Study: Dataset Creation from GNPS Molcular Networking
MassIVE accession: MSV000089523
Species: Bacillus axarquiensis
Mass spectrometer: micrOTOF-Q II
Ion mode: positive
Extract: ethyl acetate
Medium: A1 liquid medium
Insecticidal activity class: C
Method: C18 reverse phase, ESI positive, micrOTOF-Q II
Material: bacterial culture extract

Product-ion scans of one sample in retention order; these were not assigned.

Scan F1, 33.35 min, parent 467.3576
109.094 999 / 283.180 906 / 352.340 581 / 342.074 511 / 339.348 395

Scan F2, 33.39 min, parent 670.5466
670.545 999 / 301.272 155 / 302.278 49 / 447.356 24 / 407.340 23 / 117.088 22 / 279.177 17 / 111.116 13 / 448.378 11 / 389.263 9 / 131.103 8 / 319.273 7 / 505.432 6 / 338.272 6

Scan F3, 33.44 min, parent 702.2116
371.101 999 / 445.119 455 / 355.068 418 / 429.088 417 / 372.102 363 / 299.063 330 / 446.120 215 / 373.098 205 / 285.010 194 / 297.082 170 / 430.090 167 / 359.028 142 / 356.071 136 / 281.050 130

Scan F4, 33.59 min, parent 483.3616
483.363 999 / 481.349 253 / 315.292 66 / 316.291 49 / 317.284 36 / 286.284 23 / 373.321 18 / 177.153 18 / 448.432 17 / 281.240 16 / 333.292 16 / 350.110 15 / 273.218 15 / 458.876 15

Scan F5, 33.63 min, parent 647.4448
647.452 999 / 645.466 177 / 307.259 40 / 279.199 36 / 255.225 33 / 339.719 33 / 380.289 32 / 325.034 30 / 378.205 29 / 383.312 28 / 107.075 27 / 459.288 27 / 292.748 26 / 130.152 26

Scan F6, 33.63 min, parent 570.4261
371.225 999 / 115.082 276 / 551.439 259 / 117.091 242 / 163.071 239 / 568.507 228 / 554.410 201 / 314.349 198 / 568.266 191 / 100.070 184 / 295.149 174 / 92.054 157 / 312.309 157 / 313.309 150

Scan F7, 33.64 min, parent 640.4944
623.506 999 / 638.548 768 / 313.307 380 / 365.239 238 / 595.464 238 / 624.502 228 / 351.224 210 / 459.278 206 / 177.158 199 / 507.402 192 / 353.208 185 / 443.305 181 / 117.069 174 / 377.312 174

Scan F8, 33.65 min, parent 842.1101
331.225 999 / 621.398 906 / 681.476 803 / 563.353 794 / 344.282 756 / 506.317 681 / 324.221 663 / 505.316 579 / 303.707 570 / 564.367 560 / 514.452 523 / 302.759 514 / 273.184 495 / 300.233 467

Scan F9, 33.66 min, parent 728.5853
728.576 999 / 726.561 203 / 115.078 202 / 711.578 164 / 712.580 160 / 353.733 130 / 505.337 117 / 711.786 91 / 307.260 88 / 404.340 88 / 668.544 82 / 283.188 79 / 287.219 76 / 503.302 75

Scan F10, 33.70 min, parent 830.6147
830.614 999 / 307.245 215 / 409.760 192 / 408.305 183 / 347.157 157 / 420.489 154 / 580.424 147 / 389.208 141 / 539.397 138 / 510.864 128 / 319.255 125 / 687.118 125 / 796.556 122 / 815.628 122

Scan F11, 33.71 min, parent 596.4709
596.475 999 / 551.450 286 / 327.198 228 / 357.336 191 / 581.451 146 / 327.320 142 / 355.200 138 / 279.217 115 / 471.099 111 / 578.470 101 / 594.648 101 / 109.116 99 / 328.207 97 / 483.160 93

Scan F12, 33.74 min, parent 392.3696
375.345 999 / 319.288 695 / 376.652 586 / 133.081 576 / 320.288 543 / 297.255 489 / 377.322 413 / 317.300 380 / 376.377 293 / 272.200 239 / 374.968 239 / 311.223 228 / 336.008 228 / 347.305 228

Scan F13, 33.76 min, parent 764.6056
102.124 999 / 764.613 708 / 283.261 599 / 101.067 500 / 255.229 141 / 309.278 99 / 284.268 95 / 418.992 86 / 505.083 78 / 103.131 75 / 579.107 73 / 415.030 56 / 489.055 51 / 371.108 50

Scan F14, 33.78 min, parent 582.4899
582.495 999 / 301.275 444 / 359.316 148 / 565.471 90 / 302.272 69 / 117.089 65 / 283.256 63 / 580.450 57 / 371.217 41 / 553.073 37 / 378.411 36 / 320.272 34 / 503.367 32 / 436.318 31

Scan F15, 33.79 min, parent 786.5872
786.583 999 / 313.305 75 / 770.544 61 / 307.159 47 / 545.328 47 / 610.306 46 / 133.078 45 / 303.186 44 / 399.429 44 / 127.084 43 / 431.789 39 / 759.901 38 / 625.426 35 / 733.634 35

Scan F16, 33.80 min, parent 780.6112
780.621 999 / 255.231 264 / 338.243 34 / 288.997 29 / 516.494 26 / 279.714 24 / 377.095 23 / 723.337 23 / 310.283 22 / 551.885 22 / 505.323 22 / 308.259 22 / 309.282 22 / 321.252 19

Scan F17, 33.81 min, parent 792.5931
130.157 999 / 131.159 158 / 792.597 118 / 496.282 50

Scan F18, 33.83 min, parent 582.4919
582.494 999 / 301.273 501 / 359.320 134 / 302.278 92 / 360.323 35 / 319.281 33 / 303.280 31 / 111.118 26 / 133.086 22

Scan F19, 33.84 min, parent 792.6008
130.159 999 / 131.161 160 / 121.098 42

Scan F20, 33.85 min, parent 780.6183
780.615 999 / 255.230 451 / 256.235 85 / 664.464 43 / 309.274 34 / 366.259 30 / 437.447 26 / 298.712 26 / 351.377 25 / 616.362 24 / 109.113 23 / 359.273 22 / 384.143 22 / 520.204 21

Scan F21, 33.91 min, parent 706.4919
663.449 999 / 664.452 442 / 495.264 369 / 439.199 354 / 383.140 273 / 607.386 203 / 496.270 130 / 440.207 109 / 327.082 82 / 665.461 76 / 384.135 49

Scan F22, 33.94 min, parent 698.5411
698.540 999 / 681.515 57 / 273.187 42 / 313.303 37 / 309.261 35 / 329.212 29 / 457.285 28 / 683.541 28 / 371.093 27 / 696.549 26 / 117.083 23 / 303.171 23 / 341.308 23 / 461.250 23

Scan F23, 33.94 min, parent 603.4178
603.423 999 / 601.478 99 / 600.485 64 / 584.462 40 / 109.075 34 / 92.045 31 / 283.257 24 / 412.282 24 / 491.557 24 / 586.366 23 / 399.252 21 / 337.300 20 / 357.232 20 / 319.243 19

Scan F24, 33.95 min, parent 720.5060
663.450 999 / 439.203 539 / 495.265 489 / 664.445 486 / 383.140 239 / 607.386 211 / 496.266 147 / 440.201 120 / 384.146 79 / 327.085 74 / 720.503 64 / 665.445 61 / 608.406 59 / 673.054 52

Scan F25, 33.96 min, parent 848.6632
299.065 999 / 371.095 551 / 285.004 454 / 373.078 397 / 186.216 318 / 281.038 278 / 453.257 278 / 445.124 272 / 342.188 261 / 431.072 221 / 325.195 216 / 695.439 216 / 367.983 210 / 99.079 204

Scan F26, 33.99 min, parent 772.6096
772.610 999 / 110.058 188 / 491.390 63 / 663.419 37 / 275.116 36 / 395.294 34 / 738.469 31 / 95.082 29 / 117.074 29 / 626.846 28 / 707.388 27 / 263.177 25 / 113.105 24 / 433.386 24

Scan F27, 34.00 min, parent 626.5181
626.518 999 / 285.279 120 / 329.304 46 / 519.419 20 / 286.280 18 / 479.389 17 / 323.203 15 / 330.302 14 / 97.104 13 / 117.085 13 / 111.114 13 / 373.344 12 / 436.349 9 / 480.402 9

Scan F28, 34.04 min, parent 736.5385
663.447 999 / 664.472 413 / 495.266 411 / 439.195 274 / 736.543 221 / 339.225 200 / 383.143 180 / 496.268 173 / 608.398 160 / 673.071 157 / 440.177 147 / 607.385 134 / 734.533 124 / 649.425 107

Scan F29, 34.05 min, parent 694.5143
309.273 999 / 664.440 819 / 679.454 735 / 117.083 658 / 505.314 548 / 677.455 528 / 681.519 516 / 680.477 509 / 407.312 458 / 619.394 451 / 293.909 425 / 335.756 419 / 383.146 400 / 429.292 400

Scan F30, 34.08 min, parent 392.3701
343.323 999 / 285.284 836 / 375.335 637 / 344.325 343 / 97.094 221 / 377.325 176 / 274.044 157 / 89.054 128 / 119.078 125 / 131.100 125 / 297.248 122 / 345.099 118 / 319.321 115 / 286.273 102

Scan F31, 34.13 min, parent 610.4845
610.485 999 / 313.322 128 / 357.342 88 / 593.435 76 / 415.264 67 / 395.373 66 / 608.500 66 / 595.463 53 / 269.278 44 / 417.011 43 / 110.055 36 / 285.297 35 / 482.321 35 / 479.362 32

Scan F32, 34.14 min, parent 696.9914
663.443 999 / 115.072 884 / 291.222 830 / 117.092 745 / 679.489 730 / 465.324 715 / 561.380 699 / 349.264 653 / 387.238 638 / 447.301 599 / 495.266 599 / 309.264 592 / 482.373 577 / 619.411 569

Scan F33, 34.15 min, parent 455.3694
455.368 999 / 453.352 260 / 359.376 19 / 127.142 17 / 323.374 15 / 121.106 14 / 286.086 13 / 452.178 13 / 436.337 12 / 316.927 12

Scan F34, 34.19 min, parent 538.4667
538.468 999 / 315.286 712 / 316.287 159 / 373.333 155 / 327.201 131 / 521.428 89 / 536.599 85 / 275.258 65 / 89.065 61 / 284.183 45 / 489.431 44 / 520.482 44 / 317.308 43 / 449.502 41

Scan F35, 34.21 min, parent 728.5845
728.586 999 / 685.432 363 / 686.430 205 / 301.268 66 / 447.351 52 / 687.439 32 / 726.470 30 / 389.305 24 / 407.338 23 / 725.558 23 / 334.752 18 / 712.584 17 / 313.737 15 / 372.955 15

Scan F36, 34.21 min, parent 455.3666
455.368 999 / 453.353 139 / 453.090 16 / 314.269 15 / 381.298 15 / 412.182 12 / 453.202 10 / 410.342 9 / 422.389 7 / 453.502 6

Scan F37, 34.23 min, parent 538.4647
538.467 999 / 315.287 959 / 316.291 158 / 373.330 147 / 131.102 104 / 257.245 72 / 333.301 72 / 374.333 52 / 89.057 49

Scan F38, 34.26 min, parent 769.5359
769.547 999 / 307.260 241 / 385.349 227 / 341.345 214 / 262.196 190 / 399.804 187 / 763.499 179 / 755.593 177 / 761.543 170 / 276.157 168 / 117.091 161 / 133.115 150 / 423.322 150 / 761.017 150

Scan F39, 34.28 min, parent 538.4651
538.465 999 / 315.286 915 / 316.289 175 / 373.329 124 / 131.105 92 / 257.241 61 / 333.294 45 / 285.276 40 / 431.373 37

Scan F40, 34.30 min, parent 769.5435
295.682 999 / 761.035 932 / 761.572 664 / 485.308 509 / 385.365 417 / 341.340 412 / 344.218 354 / 353.209 325 / 375.225 291 / 342.350 286 / 402.887 286 / 432.267 286 / 711.551 281 / 103.122 262

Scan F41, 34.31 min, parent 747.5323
747.539 999 / 745.569 640 / 341.341 454 / 739.009 394 / 355.787 323 / 353.214 295 / 276.155 261 / 739.539 258 / 297.312 239 / 309.196 220 / 265.173 219 / 385.364 212 / 740.486 196 / 378.296 183

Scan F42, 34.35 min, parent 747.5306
747.529 999 / 745.560 526 / 385.366 406 / 739.515 341 / 133.081 307 / 739.033 260 / 377.795 252 / 341.340 197 / 309.177 193 / 353.212 185 / 740.002 154 / 744.575 137 / 615.360 116 / 265.162 115

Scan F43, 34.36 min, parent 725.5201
685.437 999 / 301.271 539 / 341.338 514 / 686.433 452 / 385.362 334 / 377.810 290 / 716.998 276 / 723.493 232 / 717.526 216 / 591.367 205 / 295.682 202 / 719.992 191 / 342.331 188 / 117.087 186

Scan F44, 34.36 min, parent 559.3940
559.394 999 / 557.431 32 / 556.430 21 / 371.239 16 / 102.123 15 / 327.197 13 / 345.188 12 / 424.310 11 / 429.417 11 / 494.115 11 / 176.932 11 / 130.152 10 / 237.812 10 / 539.439 10

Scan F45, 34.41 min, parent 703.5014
341.339 999 / 663.442 878 / 439.197 776 / 385.368 757 / 133.086 698 / 495.258 442 / 265.158 405 / 355.786 395 / 695.498 379 / 353.209 371 / 372.107 327 / 701.521 305 / 317.708 258 / 342.343 250

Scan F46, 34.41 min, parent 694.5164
117.092 999 / 447.277 920 / 505.329 769 / 349.256 634 / 621.415 599 / 407.299 589 / 387.219 526 / 679.464 520 / 309.275 507 / 313.198 429 / 563.400 425 / 291.218 378 / 448.283 331 / 661.456 325

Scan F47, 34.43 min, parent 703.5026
703.502 999 / 341.347 507 / 385.362 452 / 694.990 436 / 133.081 422 / 695.495 374 / 295.679 308 / 663.454 213 / 265.174 197 / 495.262 179 / 695.989 179 / 254.137 176 / 358.261 176 / 697.471 176

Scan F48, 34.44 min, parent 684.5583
684.562 999 / 301.272 45 / 667.529 38 / 403.346 36 / 257.241 26 / 665.494 25 / 682.550 24 / 341.340 23 / 295.689 22 / 345.286 21 / 133.077 20 / 276.153 20 / 266.158 20 / 303.269 18

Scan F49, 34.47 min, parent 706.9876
664.466 999 / 663.441 869 / 385.366 836 / 706.978 790 / 336.249 670 / 341.336 547 / 695.472 526 / 495.259 516 / 375.200 480 / 704.523 424 / 569.844 422 / 254.143 411 / 377.210 383 / 383.134 360

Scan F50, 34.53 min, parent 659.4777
659.483 999 / 117.087 513 / 309.187 504 / 385.373 456 / 341.340 453 / 421.235 450 / 133.085 447 / 353.216 435 / 429.389 422 / 653.419 420 / 579.475 368 / 562.433 353 / 652.403 350 / 657.387 347

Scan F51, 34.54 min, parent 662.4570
659.970 999 / 133.085 986 / 341.334 874 / 358.267 653 / 314.233 604 / 377.204 537 / 657.371 524 / 651.453 516 / 662.463 475 / 385.370 445 / 349.193 412 / 355.781 408 / 320.177 391 / 309.187 387

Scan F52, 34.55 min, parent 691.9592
689.514 999 / 291.226 55

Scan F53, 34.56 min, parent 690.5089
690.517 999 / 353.203 56 / 688.515 55 / 255.237 48 / 503.306 43 / 262.201 36 / 687.539 33 / 465.355 31 / 324.207 30 / 367.267 30 / 389.239 28 / 280.187 28 / 331.192 27 / 687.706 24

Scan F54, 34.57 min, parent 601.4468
117.087 999 / 599.457 975 / 419.253 451 / 527.340 445 / 415.246 415 / 416.957 385 / 293.700 343 / 429.264 343 / 403.283 307 / 295.191 295 / 386.372 289 / 540.420 289 / 584.379 289 / 588.734 289

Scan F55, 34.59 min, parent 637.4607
341.343 999 / 309.185 485 / 377.215 458 / 415.241 419 / 355.261 412 / 419.219 389 / 494.304 353 / 133.119 300 / 403.385 254 / 325.769 241 / 353.223 237 / 469.345 237 / 276.169 228 / 397.248 224

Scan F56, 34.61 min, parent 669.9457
485.350 999 / 467.087 765 / 133.083 572 / 385.376 540 / 168.900 524 / 341.338 524 / 421.227 451 / 388.764 443 / 293.249 427 / 317.718 427 / 284.132 411 / 427.338 411 / 366.391 395 / 323.267 387

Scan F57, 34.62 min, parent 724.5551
724.544 999 / 722.522 225 / 329.296 224 / 252.149 132 / 101.060 116 / 711.552 116 / 385.380 109 / 287.191 102 / 709.534 92 / 285.279 83 / 323.740 80 / 349.243 79 / 708.530 74 / 300.226 72

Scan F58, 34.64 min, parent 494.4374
329.304 999 / 494.437 495 / 387.349 215 / 285.275 213 / 111.118 149 / 330.304 116 / 117.093 61 / 347.312 54 / 131.106 50 / 97.096 45

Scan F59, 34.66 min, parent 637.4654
341.345 999 / 133.087 841 / 297.321 746 / 358.263 739 / 385.365 654 / 502.807 579 / 635.405 444 / 309.184 427 / 623.507 398 / 634.435 391 / 419.220 371 / 377.216 358 / 455.329 352 / 353.218 348

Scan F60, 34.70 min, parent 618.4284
336.252 999 / 615.433 863 / 616.433 765 / 283.253 629 / 133.080 605 / 309.183 586 / 463.242 567 / 353.228 563 / 483.262 446 / 342.348 418 / 421.227 413 / 609.438 413 / 547.339 403 / 443.297 385

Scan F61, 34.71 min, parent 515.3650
515.369 999 / 513.416 206 / 477.113 28 / 116.070 17 / 476.113 17 / 408.312 17 / 283.013 16 / 330.251 16 / 335.327 15 / 362.203 14 / 422.023 14 / 301.258 14 / 89.047 13 / 342.198 13

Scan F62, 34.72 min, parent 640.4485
301.268 999 / 341.341 884 / 385.372 662 / 377.219 384 / 254.139 367 / 623.504 364 / 302.273 361 / 355.064 357 / 586.449 334 / 371.217 331 / 265.183 308 / 620.560 298 / 638.513 294 / 284.175 288

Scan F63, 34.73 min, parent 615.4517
341.339 999 / 615.448 943 / 133.079 774 / 385.358 629 / 613.448 595 / 415.255 552 / 353.214 441 / 608.384 383 / 309.194 370 / 579.484 349 / 606.938 341 / 529.350 325 / 441.294 312 / 327.191 307

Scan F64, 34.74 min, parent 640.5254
640.535 999 / 301.279 235 / 359.320 86 / 302.280 59 / 341.337 54 / 385.364 49 / 441.285 42 / 371.223 36 / 623.494 35 / 628.951 34 / 357.329 34 / 133.083 33 / 360.311 33 / 398.232 33

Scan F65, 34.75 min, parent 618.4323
615.442 999 / 341.340 980 / 133.081 731 / 613.339 638 / 276.151 615 / 616.429 518 / 397.234 481 / 289.151 472 / 377.207 462 / 419.219 416 / 353.217 379 / 284.180 365 / 333.196 333 / 557.433 333

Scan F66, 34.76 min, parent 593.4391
341.329 999 / 309.187 729 / 133.084 671 / 385.368 384 / 355.066 380 / 591.421 380 / 459.416 318 / 547.338 311 / 336.254 308 / 569.314 266 / 377.241 259 / 481.251 256 / 590.427 256 / 419.206 252

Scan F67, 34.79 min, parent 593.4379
133.083 999 / 341.344 703 / 265.165 615 / 333.177 588 / 591.377 532 / 283.181 414 / 385.359 342 / 355.786 339 / 463.242 292 / 547.329 292 / 386.374 289 / 354.221 286 / 309.194 283 / 430.262 283

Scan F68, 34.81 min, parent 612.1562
355.063 999 / 299.058 770 / 297.081 615 / 371.095 496 / 356.078 387 / 281.059 348 / 357.063 292 / 300.054 254 / 298.078 248 / 301.057 179 / 285.007 173 / 266.996 160 / 415.258 134 / 371.221 115

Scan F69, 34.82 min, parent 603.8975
601.446 999 / 133.088 610 / 107.087 383 / 151.097 331 / 429.401 331 / 416.263 318 / 561.447 298 / 130.150 292 / 437.074 292 / 530.373 285 / 312.331 279 / 391.215 273 / 127.102 260 / 523.338 246

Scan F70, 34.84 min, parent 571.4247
371.220 999 / 569.300 885 / 341.347 750 / 309.195 691 / 353.225 686 / 117.088 594 / 385.356 540 / 265.170 497 / 412.360 497 / 525.274 480 / 547.347 459 / 133.083 427 / 499.361 405 / 421.231 378

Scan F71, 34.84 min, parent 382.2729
382.274 999 / 126.035 285 / 99.025 64 / 98.008 35 / 97.005 15 / 364.305 14 / 101.055 13

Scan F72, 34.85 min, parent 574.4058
377.215 999 / 283.180 872 / 333.188 793 / 569.306 779 / 385.368 765 / 499.347 737 / 353.219 701 / 459.267 652 / 309.201 602 / 547.312 567 / 421.242 553 / 331.169 517 / 311.208 510 / 525.296 496

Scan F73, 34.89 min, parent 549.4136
298.347 999 / 547.370 726 / 421.236 590 / 386.359 525 / 284.262 519 / 283.175 434 / 297.325 434 / 343.329 363 / 342.264 333 / 265.155 323 / 243.146 313 / 459.285 313 / 285.270 267 / 431.253 267

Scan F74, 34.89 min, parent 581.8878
579.652 999 / 283.292 233 / 271.258 221 / 250.107 183 / 321.117 164 / 340.239 164 / 107.075 151 / 291.235 151 / 386.361 151 / 441.329 151 / 479.414 151 / 311.299 142 / 111.117 132 / 281.047 132

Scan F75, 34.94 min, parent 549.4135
298.344 999 / 285.276 840 / 547.342 635 / 309.189 626 / 283.174 532 / 377.210 532 / 385.362 532 / 343.326 501 / 353.210 497 / 133.080 493 / 525.300 446 / 341.341 386 / 485.291 339 / 509.110 321

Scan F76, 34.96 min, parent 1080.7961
1080.792 999 / 133.090 110 / 125.128 79 / 519.453 76 / 131.067 72 / 297.327 64 / 367.251 58 / 117.082 56 / 132.073 56 / 397.248 50 / 97.097 47 / 410.298 47 / 1074.132 46 / 447.350 43

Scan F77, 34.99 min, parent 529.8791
525.292 999 / 527.392 838 / 391.191 627 / 133.087 561 / 353.207 539 / 265.164 525 / 341.330 510 / 484.390 481 / 333.170 452 / 89.056 438 / 510.861 408 / 359.196 386 / 414.224 386 / 403.395 379

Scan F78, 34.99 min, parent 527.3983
102.122 999 / 327.192 966 / 283.170 833 / 333.186 655 / 289.158 633 / 441.320 611 / 97.102 577 / 133.090 566 / 403.371 566 / 284.173 533 / 353.227 533 / 459.269 533 / 270.328 522 / 261.170 488

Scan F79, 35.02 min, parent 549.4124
547.348 999 / 298.346 865 / 297.321 394 / 341.343 360 / 333.182 321 / 535.441 299 / 133.088 291 / 417.235 264 / 373.224 249 / 431.293 230 / 130.147 214 / 375.199 214 / 384.850 214 / 309.166 203

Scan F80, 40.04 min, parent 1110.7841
430.912 999 / 838.834 502 / 566.886 340 / 702.864 256 / 158.966 109 / 431.913 65 / 839.846 56 / 294.941 50

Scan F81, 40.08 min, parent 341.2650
341.262 999 / 301.136 121 / 339.258 56 / 123.032 28 / 302.144 24 / 300.172 23 / 113.024 20 / 281.129 17 / 159.150 16 / 339.421 16 / 325.877 15 / 304.772 13 / 339.711 8 / 302.747 8

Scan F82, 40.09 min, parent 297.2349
131.085 999 / 278.131 943 / 120.958 694 / 265.274 610 / 46.007 389 / 146.977 277

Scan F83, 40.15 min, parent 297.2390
101.072 999 / 282.055 790 / 105.935 302 / 168.861 302 / 247.750 116

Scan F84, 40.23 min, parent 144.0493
113.027 999 / 112.023 788 / 111.963 233 / 116.103 189

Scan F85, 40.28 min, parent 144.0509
113.027 999 / 112.016 348 / 118.058 227 / 112.964 144 / 115.049 106

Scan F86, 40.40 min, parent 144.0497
113.026 999 / 114.032 483 / 112.027 322 / 84.101 145 / 112.947 113 / 114.905 113 / 115.874 97
